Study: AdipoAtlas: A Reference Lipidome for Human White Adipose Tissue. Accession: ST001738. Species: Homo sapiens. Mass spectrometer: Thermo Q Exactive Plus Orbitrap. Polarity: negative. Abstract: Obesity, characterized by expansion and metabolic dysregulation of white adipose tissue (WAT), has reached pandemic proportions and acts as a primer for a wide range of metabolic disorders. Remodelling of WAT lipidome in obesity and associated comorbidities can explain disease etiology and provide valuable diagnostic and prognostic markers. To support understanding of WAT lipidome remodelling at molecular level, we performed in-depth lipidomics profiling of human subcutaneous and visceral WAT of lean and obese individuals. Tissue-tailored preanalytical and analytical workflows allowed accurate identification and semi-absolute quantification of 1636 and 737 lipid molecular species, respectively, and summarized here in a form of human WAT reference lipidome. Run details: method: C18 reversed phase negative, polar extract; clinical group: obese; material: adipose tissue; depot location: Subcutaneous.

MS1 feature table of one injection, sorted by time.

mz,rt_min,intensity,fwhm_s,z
302.899,27.36,4.3e4,63,-
181.976,27.37,4.5e4,12,-
129.976,27.41,4.0e5,26,-
115.921,27.42,3.0e5,10,-
572.852,27.42,1.5e5,122,-
506.861,27.42,6.4e4,85,-
318.952,27.43,8.6e4,305,-
370.887,27.43,6.5e4,125,-
656.885,27.44,5.4e5,159,1
356.888,27.44,4.8e4,62,-
588.898,27.45,1.2e6,159,1
724.872,27.45,3.2e5,158,-
792.860,27.45,1.8e5,159,-
400.909,27.45,1.5e5,199,-
640.839,27.45,1.1e5,87,-
860.847,27.45,1.1e5,7,-
404.882,27.45,6.1e4,18,-
463.896,27.45,3.9e4,43,-
180.973,27.46,1.2e6,413,-
650.868,27.46,4.2e5,64,1
504.864,27.46,1.8e5,123,-
786.843,27.46,1.7e5,13,-
250.965,27.46,7.0e4,307,-
396.891,27.46,5.1e4,61,-
844.801,27.46,4.8e4,50,-
990.805,27.46,4.4e4,7,-
718.856,27.47,2.9e5,7,1
498.916,27.47,2.6e5,159,1
468.896,27.47,2.2e5,164,-
604.872,27.47,2.1e5,68,-
521.913,27.47,1.7e5,161,1
332.922,27.47,1.2e5,355,-
672.859,27.47,1.2e5,30,-
854.830,27.47,1.2e5,7,-
333.898,27.47,1.1e5,108,-
402.885,27.47,9.9e4,70,-
708.826,27.47,9.8e4,63,-
594.854,27.47,9.0e4,7,-
702.878,27.47,8.3e4,7,-
922.818,27.47,7.9e4,5,-
401.885,27.47,7.6e4,115,-
264.934,27.47,7.0e4,10,-
776.814,27.47,6.2e4,40,-
876.821,27.47,4.1e4,6,-
713.842,27.47,3.9e4,7,-
531.883,27.47,3.8e4,7,-
514.893,27.48,1.0e6,82,1
582.881,27.48,7.3e5,81,1
536.884,27.48,2.5e5,158,-
634.891,27.48,1.9e5,9,1
662.842,27.48,8.7e4,5,-
808.834,27.48,7.5e4,5,-
740.846,27.48,7.5e4,8,-
354.909,27.48,6.8e4,82,-
730.831,27.48,5.3e4,6,-
406.881,27.48,4.3e4,18,-
866.805,27.48,4.1e4,4,-
770.865,27.48,4.0e4,25,-
870.805,27.48,3.7e4,5,-
430.928,27.48,3.8e5,47,1
566.903,27.48,2.5e5,62,1
526.866,27.48,1.1e5,9,-
164.947,27.48,9.8e4,6,-
128.959,27.48,8.2e4,8,-
802.817,27.48,6.1e4,5,-
860.787,27.48,5.3e4,4,-
928.774,27.48,4.9e4,4,-
294.953,27.49,1.1e6,6,1
159.979,27.49,4.9e5,6,1
130.983,27.49,3.3e5,5,1
254.917,27.49,2.4e5,19,-
322.904,27.49,2.3e5,8,-
186.929,27.49,2.1e5,7,-
390.892,27.49,1.6e5,11,-
598.855,27.49,1.3e5,6,-
352.912,27.49,1.3e5,160,-
458.879,27.49,1.1e5,29,-
666.842,27.49,1.1e5,5,-
734.829,27.49,8.7e4,5,-
363.774,27.49,5.9e4,6,-
764.848,27.49,4.3e4,4,-
218.934,27.49,4.3e4,14,-
500.913,27.49,4.1e4,6,-
476.921,27.49,4.1e4,4,-
446.906,27.50,1.1e6,79,1
114.989,27.50,3.6e5,6,1
227.967,27.50,2.5e5,6,1
560.886,27.50,2.2e5,4,1
530.867,27.50,1.7e5,6,-
628.874,27.50,1.4e5,4,-
588.837,27.50,1.4e5,3,-
394.892,27.50,1.2e5,5,-
656.825,27.50,8.8e4,4,-
696.861,27.50,8.0e4,4,-
284.925,27.50,7.0e4,31,-
848.813,27.50,6.9e4,5,-
724.813,27.50,6.6e4,3,-
436.885,27.50,5.6e4,2,-
246.936,27.50,5.5e4,9,-
916.800,27.50,5.5e4,4,-
792.801,27.50,5.2e4,4,-
361.776,27.50,5.1e4,4,-
286.922,27.50,4.3e4,6,-
288.900,27.50,4.2e4,33,-
243.956,27.50,4.2e4,5,-
314.924,27.50,4.0e4,6,-
368.897,27.50,4.0e4,3,-
234.912,27.50,3.9e4,42,-
504.872,27.50,3.9e4,2,-
365.771,27.50,3.8e4,4,-
492.899,27.51,3.1e5,3,1
196.805,27.51,2.8e5,2,-
712.839,27.51,1.8e5,4,-
452.862,27.51,1.6e5,4,-
520.850,27.51,1.6e5,3,-
462.880,27.51,1.5e5,4,-
780.826,27.51,1.2e5,4,-
300.902,27.51,1.1e5,115,-
408.934,27.51,1.0e5,4,-
216.937,27.51,8.9e4,46,-
728.812,27.51,7.8e4,3,-
718.796,27.51,7.7e4,3,-
148.950,27.51,7.1e4,196,-
786.783,27.51,6.4e4,3,-
566.834,27.51,5.5e4,4,-
758.832,27.51,5.5e4,3,-
164.928,27.51,4.3e4,5,-
300.910,27.51,4.1e4,3,-
340.946,27.51,3.8e4,2,-
634.822,27.51,3.8e4,11,-
150.947,27.51,3.8e4,7,-
576.864,27.52,6.6e5,3,1
424.911,27.52,3.9e5,4,1
644.851,27.52,3.8e5,4,1
138.860,27.52,3.0e5,7,-
316.887,27.52,2.3e5,5,-
384.875,27.52,1.8e5,4,-
650.808,27.52,1.4e5,3,-
592.838,27.52,1.2e5,3,-
174.951,27.52,9.6e4,12,-
498.847,27.52,8.6e4,3,-
166.924,27.52,8.6e4,7,-
842.796,27.52,8.1e4,2,-
690.844,27.52,7.7e4,3,-
660.825,27.52,7.2e4,4,-
175.969,27.52,6.7e4,5,-
144.904,27.52,3.9e4,12,-
498.855,27.52,3.9e4,2,-
170.833,27.52,3.8e4,5,-
180.862,27.52,3.8e4,7,-
508.876,27.53,1.1e6,4,1
136.862,27.53,4.1e5,25,-
356.924,27.53,3.8e5,5,1
272.959,27.53,3.6e5,5,1
554.869,27.53,2.5e5,4,1
706.822,27.53,2.4e5,4,1
622.857,27.53,1.8e5,3,1
514.833,27.53,1.8e5,4,-
582.820,27.53,1.6e5,3,-
524.850,27.53,1.3e5,3,-
774.809,27.53,1.1e5,3,-
430.860,27.53,8.4e4,5,-
780.766,27.53,6.5e4,3,-
512.869,27.53,5.8e4,4,-
259.934,27.53,5.8e4,6,-
418.858,27.53,5.7e4,12,-
430.868,27.53,4.7e4,3,-
820.802,27.53,4.4e4,3,-
294.893,27.53,4.3e4,11,-
167.837,27.53,4.0e4,4,-
904.767,27.53,3.8e4,3,-
236.759,27.54,8.9e5,5,-
638.834,27.54,6.2e5,4,1
486.882,27.54,3.5e5,5,1
248.900,27.54,3.4e5,9,-
446.845,27.54,2.2e5,6,-
644.791,27.54,2.0e5,4,-
238.757,27.54,1.6e5,5,-
328.665,27.54,1.4e5,7,-
712.778,27.54,1.1e5,3,-
456.863,27.54,1.1e5,6,-
836.779,27.54,1.0e5,4,-
278.908,27.54,9.7e4,4,-
444.882,27.54,9.6e4,4,-
654.808,27.54,9.6e4,5,-
684.827,27.54,9.0e4,4,-
560.827,27.54,6.5e4,4,-
910.723,27.54,5.8e4,3,-
362.880,27.54,5.7e4,3,-
752.814,27.54,5.5e4,3,-
140.898,27.54,4.8e4,7,-
322.844,27.54,4.1e4,4,-
628.805,27.54,4.0e4,4,-
570.847,27.55,1.1e6,6,1
134.866,27.55,1.0e6,8,-
164.842,27.55,6.4e5,2,-
332.660,27.55,3.7e5,5,-
330.662,27.55,3.4e5,7,-
576.803,27.55,3.0e5,6,1
294.885,27.55,2.0e5,9,-
